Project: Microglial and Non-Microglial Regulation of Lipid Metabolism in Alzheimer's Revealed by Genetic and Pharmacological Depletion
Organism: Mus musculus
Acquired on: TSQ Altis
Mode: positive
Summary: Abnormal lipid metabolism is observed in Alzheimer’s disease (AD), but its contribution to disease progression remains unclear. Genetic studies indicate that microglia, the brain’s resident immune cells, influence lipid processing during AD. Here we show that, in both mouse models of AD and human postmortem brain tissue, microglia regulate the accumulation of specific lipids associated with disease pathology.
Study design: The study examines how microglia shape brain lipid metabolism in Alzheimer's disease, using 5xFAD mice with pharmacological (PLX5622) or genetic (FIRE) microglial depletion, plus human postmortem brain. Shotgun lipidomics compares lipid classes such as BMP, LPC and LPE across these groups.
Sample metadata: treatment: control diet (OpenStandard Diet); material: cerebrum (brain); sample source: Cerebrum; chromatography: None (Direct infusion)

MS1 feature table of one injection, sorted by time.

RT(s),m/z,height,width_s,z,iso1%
397,711.4,9.8e5,3,-,-
397,830.2,4.1e5,6,-,-
397,733.2,3.5e5,6,-,-
397,887.5,2.8e5,4,-,-
397,905.3,2.5e5,25,-,-
397,960.0,2.1e5,22,-,-
397,951.5,2.1e5,13,-,-
398,726.6,1.0e6,3,-,-
398,674.7,5.0e5,9,-,-
398,728.1,4.6e5,10,1,55
398,852.9,2.8e5,8,-,-
398,651.2,2.7e5,11,-,-
398,944.2,2.4e5,3,-,-
398,607.5,2.1e5,9,-,-
398,637.4,4.4e5,7,-,-
398,732.6,4.0e5,13,-,-
398,715.2,3.9e5,14,-,-
398,969.7,2.4e5,24,-,-
398,912.1,2.3e5,6,-,-
398,875.3,2.3e5,11,-,-
398,989.4,2.2e5,18,-,-
398,953.0,2.0e5,20,-,-
398,966.1,1.6e5,12,-,-
399,675.3,5.0e5,7,-,-
399,732.1,3.7e5,13,-,-
399,623.6,3.3e5,11,-,-
399,827.9,3.0e5,12,-,-
399,703.1,2.8e5,9,-,-
399,922.7,2.3e5,4,-,-
399,937.9,2.0e5,10,-,-
399,907.1,2.0e5,6,-,-
400,719.5,8.5e5,4,-,-
400,690.9,2.9e5,9,-,-
400,855.0,2.8e5,6,-,-
400,927.9,2.5e5,22,-,-
400,997.2,2.3e5,22,-,-
400,986.4,2.3e5,16,-,-
400,946.3,2.1e5,11,-,-
400,917.1,1.6e5,14,-,-
401,600.4,7.7e5,3,-,-
